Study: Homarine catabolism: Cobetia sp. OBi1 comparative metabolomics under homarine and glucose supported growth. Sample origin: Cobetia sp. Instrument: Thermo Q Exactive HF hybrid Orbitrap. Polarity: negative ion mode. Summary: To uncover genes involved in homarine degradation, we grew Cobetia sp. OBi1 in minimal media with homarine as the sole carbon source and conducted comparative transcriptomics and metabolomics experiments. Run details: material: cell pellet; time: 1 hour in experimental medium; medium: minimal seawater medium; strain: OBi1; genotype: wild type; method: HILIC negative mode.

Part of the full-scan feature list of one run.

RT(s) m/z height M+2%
869 61.987 1.7e6 -
869 134.894 9.7e5 -
869 141.066 5.4e5 -
869 98.966 5.3e5 -
869 146.045 4.8e5 -
875 194.905 1.1e6 -
895 61.987 1.4e6 -
902 194.927 5.9e5 -
902 134.894 5.1e5 -
902 146.045 4.2e5 -
902 141.066 3.8e5 -
902 98.966 3.6e5 -
903 61.987 1.6e6 -
907 100.984 3.3e5 -
908 61.987 1.5e6 -
924 91.029 6.8e5 -
927 96.976 3.2e5 -
928 61.987 1.5e6 -
928 579.027 3.3e5 -
935 61.987 1.2e6 -
938 95.979 4.4e5 -
943 80.964 1.4e6 -
943 91.029 7.7e5 -
943 122.035 3.3e5 -
945 61.987 1.7e6 -
945 202.119 6.6e5 -
948 61.987 1.6e6 -
948 61.001 3.6e5 -
948 96.976 3.1e5 -
953 91.029 6.1e5 -
957 116.927 2.2e6 -
962 61.987 1.5e6 -
968 91.029 6.9e5 -
989 112.936 6.6e5 -
1000 61.987 1.4e6 -
1010 120.056 4.0e5 -
1011 91.029 9.1e5 -
1011 244.166 3.8e5 -
1012 92.024 5.8e5 -
1012 136.051 4.8e5 -
1012 82.029 4.3e5 -
1012 122.035 3.9e5 -
1012 134.035 3.6e5 -
1012 95.024 3.3e5 -
1014 100.984 3.7e5 -
1019 91.029 6.5e5 -
1025 61.987 1.3e6 -
1026 95.979 4.2e5 -
1031 91.029 6.4e5 -
1037 61.987 1.3e6 -
1037 122.035 3.2e5 -
1039 100.984 3.6e5 -
1041 96.976 3.1e5 -
1044 91.029 7.1e5 -
1045 122.035 3.3e5 -
1047 96.969 6.2e5 -
1055 61.987 1.2e6 -
1062 95.979 4.4e5 -
1063 61.987 1.4e6 -
1063 91.029 7.4e5 -
1063 61.001 3.5e5 -
1065 122.035 3.2e5 -
1069 96.968 6.1e5 -
1074 61.987 1.3e6 -
1077 95.979 4.0e5 -
1082 91.029 6.0e5 -
1082 65.013 6.0e5 -
1084 137.940 3.5e5 -
1086 135.944 9.3e5 -
1088 136.051 4.1e5 -
1090 98.024 3.2e5 -
1092 91.029 7.9e5 -
1092 120.056 4.1e5 -
1092 134.035 3.3e5 -
1092 122.035 3.3e5 -
1092 130.040 3.1e5 -
1093 96.968 5.4e5 -
1101 61.987 1.2e6 -
1101 96.968 7.6e5 -
1105 116.927 8.0e5 -
1105 134.894 4.9e5 -
1113 96.968 5.9e5 -
1118 61.987 1.4e6 -
1118 122.035 3.5e5 -
1120 95.979 4.0e5 -
1123 96.968 5.8e5 -
1137 183.112 7.5e5 -
1138 100.984 3.7e5 -
1138 173.104 3.2e5 -
1139 61.987 1.2e6 -
1144 61.987 1.2e6 -
1146 95.979 4.0e5 -
1147 96.968 8.0e5 -
1147 122.035 3.7e5 -
1147 134.894 3.4e5 -
1147 134.035 3.1e5 -
1162 96.969 6.7e5 -
1165 61.987 1.3e6 -
1167 136.051 4.1e5 -
1170 100.984 3.8e5 -
1173 91.029 5.5e5 -
1185 91.029 5.9e5 -
1187 61.987 1.3e6 -
1193 61.987 1.3e6 -
1194 100.984 3.8e5 -
1197 61.987 1.2e6 -
1200 91.029 6.5e5 -
1201 61.987 1.1e6 -
1201 122.035 3.2e5 -
1205 95.979 4.0e5 -
1207 96.968 5.3e5 -
1208 61.987 1.2e6 -
1216 100.984 3.8e5 -
1217 95.979 4.0e5 -
1229 61.987 1.1e6 -
1229 134.894 4.6e5 -
1230 122.035 3.8e5 -
1231 100.984 3.5e5 -
1237 95.979 3.8e5 -
1237 100.984 3.4e5 -
1238 122.035 3.7e5 -
1244 96.959 9.1e6 -
1244 96.969 2.7e6 -
1244 61.987 1.5e6 -
1244 116.927 1.3e6 -
1244 141.066 1.0e6 -
1244 146.045 9.8e5 -
1244 267.072 9.4e5 -
1244 98.966 9.3e5 -
1244 134.035 4.1e5 -
1244 98.955 3.9e5 -
1244 76.987 3.1e5 -
1245 109.040 1.7e6 -
1245 91.029 8.7e5 -
1245 68.013 6.8e5 -
1245 92.024 6.4e5 -
1245 122.035 4.3e5 -
1245 107.024 3.5e5 -
1245 81.045 3.4e5 -
1245 99.019 3.3e5 -
1245 110.035 3.2e5 -
1246 131.035 3.8e5 -
1246 97.040 3.4e5 -
1246 66.008 3.1e5 -
1252 122.035 4.4e5 -
1254 61.987 1.2e6 -
1255 61.997 3.2e5 -
1263 122.035 4.8e5 -
1264 82.029 4.5e5 -
1270 61.987 1.2e6 -
1272 122.035 4.0e5 -
1273 116.927 5.6e5 -
1281 122.035 4.7e5 -
1284 61.987 1.0e6 -
1284 116.927 5.4e5 -
1286 107.024 3.4e5 -
1287 61.987 1.6e6 -
1287 100.984 3.9e5 -
1297 96.968 4.7e5 -
1301 61.987 1.2e6 -
1301 136.051 5.8e5 -
1301 122.035 4.8e5 -
1310 61.987 1.2e6 -
1310 116.927 5.9e5 -
1310 122.035 4.6e5 -
1312 92.024 6.1e5 -
1312 82.029 4.1e5 -
1317 134.035 3.6e5 -
1317 107.024 3.3e5 -
